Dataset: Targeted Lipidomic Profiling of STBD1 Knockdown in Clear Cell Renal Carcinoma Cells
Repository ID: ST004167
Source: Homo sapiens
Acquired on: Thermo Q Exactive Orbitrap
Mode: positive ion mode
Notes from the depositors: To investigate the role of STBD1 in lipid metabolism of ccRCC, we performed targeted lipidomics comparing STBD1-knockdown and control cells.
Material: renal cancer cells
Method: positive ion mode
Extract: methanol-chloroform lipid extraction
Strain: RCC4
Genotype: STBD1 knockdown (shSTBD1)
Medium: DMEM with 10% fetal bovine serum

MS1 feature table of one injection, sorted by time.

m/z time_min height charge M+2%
338.3415 0.75 4.6e5 - -
520.3328 0.77 8.0e5 - -
476.3066 0.77 6.6e5 - -
344.2277 0.77 6.1e5 - -
202.1801 0.77 4.8e5 - -
246.2060 0.77 4.6e5 - -
222.1158 0.77 3.3e5 - -
241.1543 0.77 2.6e5 - -
270.2170 0.77 2.1e5 - -
388.2540 0.79 8.3e5 - -
305.1570 0.79 8.0e5 - -
349.1831 0.79 7.9e5 - -
261.1307 0.79 6.9e5 - -
267.1313 0.79 6.4e5 - -
265.1114 0.79 4.8e5 - -
283.1751 0.79 4.3e5 - -
327.2012 0.79 3.9e5 - -
324.2004 0.79 2.7e5 - -
239.1488 0.79 1.3e5 - -
243.1202 0.82 5.4e5 - -
289.1619 0.82 4.3e5 - -
212.1181 0.82 2.8e5 - -
368.2303 0.84 4.7e5 - -
242.9252 0.84 4.5e5 - -
300.1931 0.84 4.1e5 - -
368.2055 0.84 4.1e5 - -
226.1800 0.86 5.0e5 - -
234.2060 0.86 3.5e5 - -
288.2896 1.13 8.6e5 - -
433.1778 1.15 3.8e5 - -
484.3055 1.15 2.3e5 - -
544.3635 1.18 2.6e5 - -
317.3162 1.18 1.8e5 - -
414.2275 1.18 1.7e5 - -
439.2478 1.18 1.4e5 - -
288.2532 1.20 4.7e5 - -
456.3662 1.20 2.8e5 - -
434.3840 1.23 9.5e5 1 -
428.3136 1.23 1.3e5 - -
708.4895 1.23 1.1e5 - -
210.1335 1.23 1.1e5 - -
270.2425 1.23 8.6e4 - -
290.2839 1.25 5.9e5 1 -
384.2873 1.25 2.2e5 - -
655.3156 1.25 2.0e5 - -
660.4895 1.25 1.3e5 - -
296.2580 1.25 1.3e5 - -
223.1689 1.25 1.2e5 - -
283.2268 1.25 1.1e5 - -
468.3895 1.25 9.5e4 - -
269.2471 1.25 5.4e4 - -
252.2039 1.25 4.6e4 - -
324.2873 1.28 5.6e5 1 -
346.3139 1.28 3.3e5 - -
611.5894 1.28 1.8e5 - -
284.2945 1.28 1.8e5 - -
301.3076 1.28 1.7e5 - -
528.2724 1.28 1.4e5 - -
616.4635 1.28 1.2e5 - -
360.3103 1.28 8.2e4 - -
226.2522 1.28 7.0e4 - -
614.4842 1.28 6.8e4 - -
239.1486 1.28 6.5e4 - -
334.2139 1.28 5.7e4 - -
256.2995 1.30 2.2e5 - -
404.3369 1.30 2.1e5 - -
468.3083 1.30 1.6e5 - -
528.4105 1.30 1.3e5 - -
576.4110 1.30 1.1e5 - -
267.1715 1.30 1.1e5 - -
408.2495 1.30 1.0e5 - -
620.4364 1.30 9.2e4 - -
270.2787 1.30 8.4e4 - -
391.2842 1.30 8.2e4 - -
270.2143 1.30 8.1e4 - -
314.3415 1.33 6.0e5 1 -
494.3243 1.33 2.8e5 1 -
272.2945 1.33 2.5e5 - -
328.3208 1.33 2.0e5 - -
484.3850 1.33 1.6e5 - -
568.3402 1.33 1.4e5 - -
372.3105 1.33 1.3e5 - -
318.2403 1.33 1.2e5 - -
478.3883 1.33 1.0e5 - -
372.3473 1.33 1.0e5 - -
572.4373 1.33 8.4e4 - -
532.3843 1.33 7.2e4 - -
526.2931 1.35 3.5e5 - -
569.2513 1.35 6.4e4 - -
411.0936 1.35 5.6e4 - -
214.0059 1.35 4.0e4 - -
228.2685 1.38 6.1e5 1 -
214.2528 1.38 1.7e5 - -
544.3403 1.38 1.6e5 - -
585.2252 1.38 1.3e5 1 -
344.3158 1.38 1.2e5 - -
440.3582 1.38 1.0e5 - -
398.3267 1.38 7.6e4 - -
493.3617 1.38 6.8e4 - -
524.2752 1.38 6.1e4 - -
444.3320 1.38 5.0e4 - -
413.1959 1.38 4.1e4 - -
200.0407 1.38 3.6e4 - -
502.2930 1.41 4.2e5 1 -
564.2961 1.41 2.4e5 1 -
520.3402 1.41 2.3e5 1 -
547.2696 1.41 1.8e5 1 -
554.2885 1.41 1.4e5 - -
718.5315 1.41 1.2e5 1 -
766.5312 1.41 8.9e4 1 -
313.2734 1.41 8.7e4 - -
392.3136 1.41 7.6e4 - -
360.3472 1.41 7.2e4 - -
501.4992 1.41 7.1e4 1 -
370.3317 1.41 5.0e4 - -
408.2872 1.41 3.6e4 - -
514.3772 1.41 3.4e4 - -
572.3351 1.41 3.0e4 - -
332.3311 1.43 7.4e5 1 3
316.3209 1.43 2.8e5 1 -
674.5056 1.43 1.4e5 1 -
678.4791 1.43 1.2e5 1 14
339.2896 1.43 1.2e5 1 -
722.5055 1.43 9.6e4 1 -
762.5579 1.43 9.2e4 1 -
394.3293 1.43 6.6e4 - -
361.2735 1.43 4.6e4 - -
648.3896 1.43 4.6e4 1 -
374.3266 1.43 3.5e4 - -
335.2791 1.43 3.2e4 - -
398.3630 1.46 4.7e5 1 4
339.2084 1.46 3.6e5 1 -
390.3366 1.46 2.8e5 1 -
440.3291 1.46 1.7e5 1 -
442.3893 1.46 9.3e4 1 -
570.3563 1.46 7.8e4 1 -
425.2144 1.46 7.7e4 - -
426.3129 1.46 7.1e4 - -
324.2511 1.46 4.7e4 - -
281.2476 1.46 3.1e4 - -
530.2883 1.49 1.8e5 1 -
630.4792 1.49 1.6e5 1 -
634.4530 1.49 1.4e5 1 -
528.3093 1.49 1.2e5 1 -
420.3449 1.49 9.3e4 1 -
298.2741 1.49 8.9e4 - -
524.2984 1.49 6.6e4 - -
478.2931 1.49 6.2e4 - -
340.2305 1.49 5.1e4 - -
485.3571 1.49 4.4e4 - -
302.2691 1.49 4.3e4 - -
376.3187 1.49 3.6e4 - -
441.1891 1.49 3.1e4 - -
284.2948 1.52 8.1e5 1 -
482.3245 1.52 1.8e5 1 -
542.4268 1.52 1.8e5 1 -
586.4531 1.52 1.7e5 1 -
320.2561 1.52 1.6e5 1 -
590.4269 1.52 1.5e5 1 -
258.2428 1.52 8.7e4 - -
280.2635 1.52 8.6e4 1 -
834.6153 1.52 7.9e4 1 -
336.2299 1.52 5.6e4 - -
470.3511 1.52 5.5e4 - -
448.3378 1.52 4.9e4 2 -
878.6414 1.52 4.1e4 - -
493.2930 1.52 4.0e4 - -
498.4002 1.54 1.7e5 1 -
546.4006 1.54 1.6e5 1 -
511.3036 1.54 4.2e4 - -
342.3368 1.54 3.8e4 - -
482.3820 1.54 3.2e4 - -
256.2633 1.57 4.4e5 1 -
502.3739 1.57 1.4e5 1 -
546.3560 1.57 9.2e4 - -
556.3040 1.57 6.3e4 - -
508.3402 1.57 5.8e4 - -
357.2612 1.57 3.6e4 - -
316.2847 1.60 9.5e4 - -
272.2582 1.60 8.4e4 - -
338.0924 1.60 4.9e4 - -
506.4417 1.60 4.4e4 - -
322.2716 1.60 4.3e4 - -
520.4337 1.60 3.6e4 - -
390.2977 1.60 3.4e4 - -
338.2665 1.60 3.3e4 - -
282.2791 1.63 7.7e5 1 -
462.4153 1.63 3.3e5 1 -
746.5627 1.63 2.4e5 1 -
454.3739 1.63 1.5e5 - -
790.5893 1.63 1.4e5 1 -
458.3477 1.63 1.3e5 1 -
484.3976 1.63 1.1e5 - -
410.3477 1.63 7.7e4 - -
820.5994 1.63 7.4e4 - -
714.4941 1.63 5.4e4 - -
440.3711 1.65 8.4e5 1 5
658.5103 1.65 4.0e5 1 -
702.5364 1.65 2.6e5 1 18
386.3990 1.65 2.3e5 1 -
